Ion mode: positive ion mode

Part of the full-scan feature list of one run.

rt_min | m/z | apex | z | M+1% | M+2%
16.09 | 660.636 | 4.3e1 | - | - | -
16.09 | 548.518 | 4.1e1 | - | - | -
16.09 | 546.503 | 3.4e1 | - | - | -
16.09 | 700.670 | 3.3e1 | - | - | -
16.09 | 549.523 | 2.6e1 | - | - | -
16.09 | 927.242 | 2.1e1 | - | - | -
16.09 | 717.704 | 2.1e1 | - | - | -
16.09 | 513.514 | 1.7e1 | - | - | -
16.09 | 410.362 | 8.7e0 | - | - | -
16.10 | 624.638 | 4.5e1 | - | - | -
16.10 | 553.559 | 2.9e1 | - | - | -
16.10 | 385.293 | 2.8e1 | - | - | -
16.10 | 698.651 | 2.7e1 | - | - | -
16.11 | 660.648 | 4.8e1 | - | - | -
16.11 | 676.674 | 3.8e1 | - | - | -
16.11 | 510.503 | 3.5e1 | - | - | -
16.11 | 603.570 | 3.3e1 | - | - | -
16.11 | 690.675 | 3.2e1 | - | - | -
16.11 | 182.192 | 2.7e1 | - | - | -
16.11 | 498.510 | 2.7e1 | - | - | -
16.11 | 575.535 | 2.6e1 | - | - | -
16.11 | 523.507 | 2.5e1 | - | - | -
16.11 | 639.558 | 1.8e1 | - | - | -
16.11 | 149.024 | 1.1e1 | - | - | -
16.12 | 562.532 | 5.0e1 | - | - | -
16.12 | 605.583 | 4.1e1 | - | - | -
16.12 | 686.653 | 3.4e1 | - | - | -
16.12 | 512.518 | 3.4e1 | - | - | -
16.12 | 573.519 | 2.5e1 | - | - | -
16.12 | 732.725 | 1.7e1 | - | - | -
16.12 | 453.792 | 1.7e1 | - | - | -
16.12 | 685.633 | 1.6e1 | - | - | -
16.12 | 715.190 | 1.6e1 | - | - | -
16.12 | 691.702 | 1.6e1 | - | - | -
16.12 | 491.437 | 9.1e0 | - | - | -
16.13 | 619.592 | 4.0e1 | - | - | -
16.13 | 658.623 | 3.6e1 | - | - | -
16.13 | 674.666 | 2.6e1 | - | - | -
16.13 | 223.989 | 2.1e1 | - | - | -
16.13 | 529.432 | 1.6e1 | - | - | -
16.13 | 622.617 | 5.0e1 | - | - | -
16.13 | 646.632 | 4.9e1 | - | - | -
16.13 | 576.560 | 4.8e1 | - | - | -
16.13 | 689.671 | 2.2e1 | - | - | -
16.13 | 371.284 | 1.7e1 | - | - | -
16.14 | 662.660 | 5.0e1 | - | - | -
16.14 | 593.579 | 4.4e1 | - | - | -
16.14 | 591.563 | 4.4e1 | - | - | -
16.14 | 551.536 | 4.2e1 | - | - | -
16.14 | 250.176 | 1.4e1 | - | - | -
16.15 | 652.667 | 4.2e1 | - | - | -
16.15 | 595.595 | 3.9e1 | - | - | -
16.15 | 637.639 | 3.4e1 | - | - | -
16.15 | 217.111 | 1.8e1 | - | - | -
16.15 | 341.266 | 1.7e1 | - | - | -
16.15 | 484.381 | 1.7e1 | - | - | -
16.15 | 105.957 | 1.6e1 | - | - | -
16.15 | 715.601 | 1.0e1 | - | - | -
16.16 | 526.531 | 3.8e1 | - | - | -
16.16 | 666.666 | 3.2e1 | - | - | -
16.16 | 546.498 | 2.5e1 | - | - | -
16.16 | 407.332 | 2.4e1 | - | - | -
16.16 | 541.561 | 1.5e1 | - | - | -
16.16 | 245.889 | 1.5e1 | - | - | -
16.17 | 581.586 | 4.7e1 | - | - | -
16.17 | 560.523 | 3.4e1 | - | - | -
16.17 | 413.275 | 3.2e1 | - | - | -
16.17 | 656.609 | 3.0e1 | - | - | -
16.17 | 223.996 | 2.7e1 | - | - | -
16.17 | 504.449 | 1.6e1 | - | - | -
16.17 | 110.018 | 8.4e0 | - | - | -
16.18 | 674.654 | 4.2e1 | - | - | -
16.18 | 698.646 | 2.8e1 | - | - | -
16.18 | 112.089 | 2.2e1 | - | - | -
16.18 | 532.498 | 2.1e1 | - | - | -
16.18 | 612.648 | 2.1e1 | - | - | -
16.18 | 655.585 | 1.7e1 | - | - | -
16.19 | 650.658 | 4.9e1 | - | - | -
16.19 | 579.564 | 4.0e1 | - | - | -
16.19 | 621.617 | 3.9e1 | - | - | -
16.19 | 628.584 | 3.4e1 | - | - | -
16.19 | 652.680 | 2.9e1 | - | - | -
16.19 | 319.306 | 2.4e1 | - | - | -
16.19 | 313.238 | 2.4e1 | - | - | -
16.19 | 384.351 | 2.2e1 | - | - | -
16.19 | 528.544 | 2.0e1 | - | - | -
16.19 | 518.471 | 2.0e1 | - | - | -
16.19 | 506.468 | 1.8e1 | - | - | -
16.19 | 574.531 | 3.9e1 | - | - | -
16.19 | 649.644 | 3.4e1 | - | - | -
16.19 | 553.550 | 2.8e1 | - | - | -
16.19 | 531.453 | 1.9e1 | - | - | -
16.19 | 669.623 | 1.7e1 | - | - | -
16.19 | 149.934 | 9.1e0 | - | - | -
16.20 | 664.678 | 5.0e1 | - | - | -
16.20 | 638.663 | 3.9e1 | - | - | -
16.20 | 588.548 | 3.6e1 | - | - | -
16.20 | 642.595 | 3.3e1 | - | - | -
16.20 | 675.667 | 2.3e1 | - | - | -
16.20 | 657.612 | 2.1e1 | - | - | -
16.20 | 509.481 | 2.0e1 | - | - | -
16.20 | 613.558 | 1.9e1 | - | - | -
16.20 | 438.388 | 1.4e1 | - | - | -
16.21 | 632.609 | 4.9e1 | - | - | -
16.21 | 682.634 | 2.5e1 | - | - | -
16.21 | 520.482 | 2.3e1 | - | - | -
16.21 | 228.199 | 1.8e1 | - | - | -
16.21 | 138.982 | 1.1e1 | - | - | -
16.22 | 534.502 | 3.5e1 | - | - | -
16.22 | 688.666 | 3.2e1 | - | - | -
16.22 | 103.958 | 2.7e1 | - | - | -
16.22 | 583.595 | 2.7e1 | - | - | -
16.22 | 685.644 | 2.4e1 | - | - | -
16.22 | 584.615 | 2.0e1 | - | - | -
16.22 | 521.492 | 1.7e1 | - | - | -
16.22 | 284.303 | 1.5e1 | - | - | -
16.22 | 717.564 | 1.3e1 | - | - | -
16.23 | 648.639 | 5.2e1 | - | - | -
16.23 | 662.650 | 4.5e1 | 1 | 61 | -
16.23 | 617.580 | 3.2e1 | - | - | -
16.23 | 523.498 | 2.6e1 | - | - | -
16.23 | 587.532 | 2.5e1 | - | - | -
16.23 | 473.341 | 1.9e1 | - | - | -
16.23 | 434.334 | 1.8e1 | - | - | -
16.23 | 653.599 | 1.6e1 | - | - | -
16.23 | 728.689 | 1.6e1 | - | - | -
16.23 | 457.353 | 1.3e1 | - | - | -
16.23 | 745.653 | 1.1e1 | - | - | -
16.24 | 692.695 | 3.6e1 | - | - | -
16.24 | 718.714 | 2.5e1 | - | - | -
16.24 | 385.292 | 2.2e1 | - | - | -
16.24 | 742.712 | 1.5e1 | - | - | -
16.24 | 583.466 | 9.1e0 | - | - | -
16.24 | 607.592 | 4.9e1 | - | - | -
16.24 | 616.585 | 4.6e1 | - | - | -
16.24 | 633.613 | 4.3e1 | - | - | -
16.24 | 664.658 | 4.2e1 | - | - | -
16.24 | 562.528 | 4.1e1 | - | - | -
16.24 | 637.650 | 3.3e1 | - | - | -
16.25 | 596.614 | 5.1e1 | - | - | -
16.25 | 603.563 | 3.5e1 | - | - | -
16.25 | 569.585 | 3.0e1 | - | - | -
16.25 | 313.238 | 2.7e1 | - | - | -
16.25 | 706.713 | 2.1e1 | - | - | -
16.25 | 339.357 | 1.7e1 | - | - | -
16.25 | 928.281 | 1.3e1 | - | - | -
16.26 | 554.560 | 4.8e1 | - | - | -
16.26 | 581.576 | 3.7e1 | - | - | -
16.26 | 534.511 | 2.9e1 | - | - | -
16.26 | 243.889 | 2.6e1 | - | - | -
16.26 | 537.532 | 2.4e1 | - | - | -
16.26 | 136.025 | 2.1e1 | - | - | -
16.26 | 495.333 | 1.9e1 | - | - | -
16.26 | 541.551 | 1.7e1 | - | - | -
16.26 | 665.457 | 1.4e1 | - | - | -
16.27 | 184.986 | 4.1e1 | - | - | -
16.27 | 565.554 | 4.0e1 | - | - | -
16.27 | 143.962 | 3.5e1 | - | - | -
16.27 | 563.528 | 3.3e1 | - | - | -
16.27 | 656.606 | 2.8e1 | - | - | -
16.27 | 716.699 | 2.0e1 | - | - | -
16.27 | 481.447 | 1.4e1 | - | - | -
16.28 | 522.502 | 3.8e1 | - | - | -
16.28 | 357.265 | 3.7e1 | - | - | -
16.28 | 707.528 | 2.7e1 | - | - | -
16.28 | 473.354 | 2.1e1 | - | - | -
16.28 | 273.167 | 1.8e1 | - | - | -
16.28 | 575.412 | 1.7e1 | - | - | -
16.28 | 559.490 | 1.6e1 | - | - | -
16.28 | 449.387 | 1.2e1 | - | - | -
16.29 | 602.569 | 4.6e1 | - | - | -
16.29 | 510.507 | 3.5e1 | - | - | -
16.29 | 586.529 | 2.6e1 | - | - | -
16.29 | 730.713 | 2.0e1 | - | - | -
16.29 | 492.465 | 1.5e1 | - | - | -
16.29 | 746.560 | 1.2e1 | - | - | -
16.29 | 667.700 | 1.2e1 | - | - | -
16.29 | 335.286 | 1.0e1 | - | - | -
16.30 | 517.440 | 1.8e1 | - | - | -
16.30 | 186.988 | 1.7e1 | - | - | -
16.30 | 577.376 | 9.1e0 | - | - | -
16.30 | 628.583 | 3.4e1 | - | - | -
16.30 | 445.322 | 2.9e1 | - | - | -
16.30 | 587.518 | 2.7e1 | - | - | -
16.30 | 621.405 | 1.9e1 | - | - | -
16.30 | 124.091 | 1.2e1 | - | - | -
16.31 | 406.335 | 4.9e1 | - | - | -
16.31 | 716.690 | 2.7e1 | - | - | -
16.31 | 583.611 | 2.4e1 | - | - | -
16.31 | 657.602 | 2.3e1 | - | - | -
16.31 | 542.578 | 2.1e1 | - | - | -
16.31 | 443.337 | 1.9e1 | - | - | -
16.32 | 676.669 | 4.9e1 | - | - | -
16.32 | 666.676 | 4.1e1 | - | - | -
16.32 | 638.653 | 3.8e1 | - | - | -
16.32 | 595.588 | 3.8e1 | - | - | -
16.32 | 182.970 | 2.5e1 | - | - | -
16.32 | 336.318 | 1.7e1 | - | - | -
16.32 | 683.650 | 1.7e1 | - | - | -
16.33 | 549.518 | 2.5e1 | - | - | -
16.33 | 670.615 | 2.3e1 | - | - | -
16.33 | 558.504 | 2.2e1 | - | - | -
16.33 | 523.514 | 1.8e1 | - | - | -
16.33 | 611.624 | 1.8e1 | - | - | -
16.33 | 506.461 | 1.7e1 | - | - | -
16.33 | 223.990 | 1.7e1 | - | - | -
16.33 | 679.449 | 1.6e1 | - | - | -
16.33 | 495.476 | 1.5e1 | - | - | -
16.34 | 664.672 | 4.2e1 | - | - | -
16.34 | 603.563 | 4.2e1 | - | - | -
16.34 | 567.566 | 3.8e1 | - | - | -
16.34 | 588.541 | 3.6e1 | - | - | -
16.34 | 633.604 | 3.2e1 | - | - | -
16.34 | 401.300 | 3.0e1 | - | - | -
16.34 | 141.985 | 3.0e1 | - | - | -
16.34 | 692.682 | 2.6e1 | - | - | -
16.34 | 680.708 | 2.3e1 | - | - | -
16.34 | 702.689 | 2.1e1 | - | - | -
16.34 | 726.656 | 1.7e1 | - | - | -
16.34 | 513.522 | 1.4e1 | - | - | -
16.34 | 471.353 | 1.4e1 | - | - | -
16.34 | 170.097 | 1.2e1 | - | - | -
16.34 | 597.507 | 9.3e0 | - | - | -
16.34 | 755.673 | 9.1e0 | - | - | -
16.35 | 635.628 | 3.8e1 | - | - | -
16.35 | 508.480 | 3.3e1 | - | - | -
16.35 | 445.328 | 3.1e1 | - | - | -
16.35 | 215.130 | 1.0e1 | - | - | -
16.35 | 553.547 | 2.8e1 | - | - | -
16.35 | 526.417 | 2.0e1 | - | - | -
16.35 | 679.439 | 2.0e1 | - | - | -
16.35 | 712.658 | 2.0e1 | - | - | -
16.35 | 186.983 | 1.8e1 | - | - | -
16.35 | 384.356 | 1.6e1 | - | - | -
16.35 | 145.960 | 1.6e1 | - | - | -
16.35 | 927.257 | 1.4e1 | - | - | -
16.35 | 102.074 | 8.9e0 | - | - | -
16.36 | 605.572 | 4.9e1 | - | - | -
16.36 | 591.557 | 3.5e1 | - | - | -
16.36 | 413.273 | 3.1e1 | - | - | -
16.36 | 570.581 | 2.6e1 | - | - | -
16.36 | 525.513 | 2.3e1 | - | - | -
16.36 | 517.445 | 1.7e1 | - | - | -
16.36 | 339.349 | 1.6e1 | - | - | -
16.36 | 452.417 | 1.4e1 | - | - | -
16.36 | 503.435 | 9.1e0 | - | - | -
16.37 | 658.626 | 4.0e1 | 1 | 66 | -
16.37 | 551.528 | 3.7e1 | - | - | -
16.37 | 520.484 | 2.8e1 | - | - | -
16.37 | 250.181 | 1.3e1 | - | - | -
16.38 | 607.596 | 4.3e1 | - | - | -
16.38 | 644.607 | 4.1e1 | - | - | -
16.38 | 313.238 | 2.8e1 | - | - | -
16.38 | 584.615 | 2.6e1 | - | - | -
16.38 | 441.342 | 2.5e1 | - | - | -
16.38 | 547.493 | 2.5e1 | - | - | -
16.38 | 182.962 | 1.4e1 | - | - | -
16.38 | 129.993 | 1.3e1 | - | - | -
16.39 | 576.549 | 5.0e1 | - | - | -
16.39 | 146.985 | 4.3e1 | - | - | -
16.39 | 593.571 | 3.8e1 | - | - | -
16.39 | 642.586 | 2.7e1 | - | - | -
16.39 | 679.702 | 2.4e1 | - | - | -
16.39 | 698.645 | 2.0e1 | - | - | -
16.39 | 487.369 | 2.0e1 | - | - | -
16.39 | 750.530 | 1.4e1 | - | - | -
16.40 | 600.559 | 3.3e1 | - | - | -
16.40 | 563.532 | 3.0e1 | - | - | -
16.40 | 535.501 | 2.7e1 | - | - | -
16.40 | 585.519 | 2.4e1 | - | - | -
16.40 | 482.464 | 1.7e1 | - | - | -
16.41 | 591.568 | 3.9e1 | - | - | -
16.41 | 690.676 | 3.4e1 | - | - | -
16.41 | 560.522 | 2.9e1 | - | - | -
16.41 | 837.605 | 2.6e1 | - | - | -
16.41 | 689.680 | 2.4e1 | - | - | -
16.41 | 498.508 | 2.2e1 | - | - | -
16.41 | 559.493 | 2.2e1 | - | - | -
16.41 | 454.390 | 1.3e1 | - | - | -
16.41 | 685.452 | 1.2e1 | - | - | -
16.41 | 765.503 | 9.6e0 | - | - | -
16.41 | 674.660 | 3.7e1 | - | - | -
16.41 | 614.562 | 3.6e1 | - | - | -
16.41 | 651.655 | 2.5e1 | - | - | -
16.41 | 217.104 | 2.1e1 | - | - | -
16.41 | 687.668 | 1.9e1 | - | - | -
16.41 | 728.702 | 1.6e1 | - | - | -
16.41 | 440.355 | 1.5e1 | - | - | -
16.42 | 593.583 | 4.6e1 | - | - | -
16.42 | 610.616 | 4.0e1 | - | - | -
16.42 | 654.619 | 2.7e1 | - | - | -
16.42 | 583.605 | 2.5e1 | - | - | -
16.42 | 523.494 | 2.1e1 | - | - | -
16.42 | 140.996 | 2.1e1 | - | - | -
16.42 | 533.370 | 1.8e1 | - | - | -
16.42 | 493.454 | 1.7e1 | - | - | -
16.42 | 473.360 | 1.4e1 | - | - | -
16.42 | 740.721 | 1.4e1 | - | - | -
16.42 | 528.546 | 1.3e1 | - | - | -
16.42 | 170.099 | 1.2e1 | - | - | -
16.42 | 141.963 | 1.1e1 | - | - | -
16.43 | 660.636 | 5.0e1 | - | - | -
16.43 | 554.564 | 4.7e1 | - | - | -
16.43 | 553.558 | 3.0e1 | - | - | -
16.43 | 626.556 | 2.9e1 | - | - | -
16.43 | 143.962 | 2.8e1 | - | - | -
16.43 | 546.505 | 2.8e1 | - | - | -
16.43 | 570.596 | 2.5e1 | - | - | -
16.43 | 535.491 | 2.5e1 | - | - | -
16.43 | 520.471 | 2.1e1 | - | - | -
16.43 | 716.696 | 1.8e1 | - | - | -
16.43 | 105.959 | 1.4e1 | - | - | -
16.44 | 182.195 | 4.2e1 | - | - | -
16.44 | 793.578 | 3.5e1 | - | - | -
16.44 | 445.313 | 2.8e1 | - | - | -
16.44 | 788.621 | 2.3e1 | - | - | -
16.44 | 443.326 | 2.2e1 | - | - | -
16.44 | 507.467 | 2.1e1 | - | - | -
16.44 | 542.558 | 2.0e1 | - | - | -
16.44 | 545.475 | 1.7e1 | - | - | -
16.44 | 719.706 | 1.6e1 | - | - | -
16.44 | 731.565 | 1.5e1 | - | - | -
16.45 | 623.627 | 4.0e1 | - | - | -
16.45 | 616.589 | 3.8e1 | - | - | -
16.45 | 526.529 | 3.7e1 | - | - | -
16.45 | 534.502 | 3.1e1 | - | - | -
16.45 | 341.269 | 1.9e1 | - | - | -
16.45 | 555.578 | 1.8e1 | - | - | -
16.45 | 407.337 | 1.7e1 | - | - | -
16.45 | 273.169 | 1.7e1 | - | - | -
16.45 | 284.917 | 1.0e1 | - | - | -
16.46 | 562.534 | 4.9e1 | - | - | -
16.46 | 622.636 | 4.9e1 | - | - | -
16.46 | 550.526 | 4.7e1 | - | - | -
16.46 | 602.558 | 4.1e1 | - | - | -
16.46 | 601.535 | 2.8e1 | - | - | -
16.46 | 680.704 | 2.6e1 | - | - | -
16.46 | 563.547 | 2.2e1 | - | - | -
16.46 | 586.530 | 2.1e1 | - | - | -
16.46 | 730.725 | 1.9e1 | - | - | -
16.46 | 500.517 | 1.3e1 | - | - | -
16.46 | 663.654 | 3.5e1 | - | - | -
16.46 | 539.538 | 3.1e1 | - | - | -
16.46 | 645.601 | 2.8e1 | - | - | -
16.46 | 565.542 | 2.7e1 | - | - | -
16.46 | 494.463 | 2.0e1 | - | - | -
16.46 | 182.966 | 1.6e1 | - | - | -
16.46 | 136.023 | 1.5e1 | - | - | -
16.47 | 595.598 | 4.2e1 | - | - | -
16.47 | 621.606 | 4.1e1 | - | - | -
16.47 | 646.626 | 4.1e1 | - | - | -
16.47 | 586.510 | 2.7e1 | - | - | -
16.47 | 750.531 | 2.2e1 | - | - | -
16.47 | 764.538 | 2.0e1 | - | - | -
16.47 | 141.000 | 1.9e1 | - | - | -
16.48 | 406.328 | 4.2e1 | - | - | -
16.48 | 676.667 | 3.8e1 | - | - | -
16.48 | 633.602 | 3.6e1 | - | - | -
16.48 | 577.541 | 3.5e1 | - | - | -
16.48 | 629.576 | 2.5e1 | - | - | -
16.48 | 495.468 | 1.2e1 | - | - | -
16.49 | 582.593 | 5.2e1 | - | - | -
16.49 | 588.546 | 3.9e1 | - | - | -
16.49 | 617.571 | 3.7e1 | - | - | -
16.50 | 596.605 | 4.4e1 | - | - | -
16.50 | 631.590 | 3.7e1 | - | - | -
16.50 | 574.526 | 3.4e1 | - | - | -
16.50 | 708.666 | 2.2e1 | - | - | -
16.50 | 569.584 | 2.2e1 | - | - | -
16.50 | 570.493 | 1.9e1 | - | - | -
16.50 | 504.451 | 1.4e1 | - | - | -
16.50 | 186.983 | 1.2e1 | - | - | -
16.51 | 648.644 | 4.7e1 | - | - | -
16.51 | 562.524 | 3.9e1 | - | - | -
16.51 | 537.515 | 2.8e1 | - | - | -
16.51 | 243.894 | 2.4e1 | - | - | -
16.51 | 434.361 | 1.8e1 | - | - | -
16.51 | 149.934 | 1.2e1 | - | - | -
16.52 | 674.650 | 3.6e1 | - | - | -
16.52 | 313.237 | 3.6e1 | - | - | -
16.52 | 658.632 | 3.4e1 | - | - | -
16.52 | 730.680 | 2.5e1 | - | - | -
16.52 | 443.340 | 2.1e1 | - | - | -
16.52 | 691.697 | 1.9e1 | - | - | -
16.52 | 557.463 | 1.6e1 | - | - | -
16.52 | 746.565 | 1.5e1 | - | - | -
16.52 | 129.993 | 1.3e1 | - | - | -
16.52 | 662.658 | 4.3e1 | - | - | -
16.52 | 429.320 | 2.4e1 | - | - | -
16.52 | 718.732 | 2.3e1 | - | - | -
16.52 | 584.596 | 2.1e1 | - | - | -
16.52 | 520.491 | 2.0e1 | - | - | -
16.53 | 616.576 | 4.4e1 | - | - | -
16.53 | 593.571 | 4.4e1 | - | - | -
16.53 | 102.129 | 2.6e1 | - | - | -
16.53 | 687.653 | 2.1e1 | - | - | -
16.53 | 459.350 | 1.5e1 | - | - | -
16.53 | 366.333 | 1.5e1 | - | - | -
16.53 | 250.182 | 1.5e1 | - | - | -
16.53 | 452.396 | 1.1e1 | - | - | -
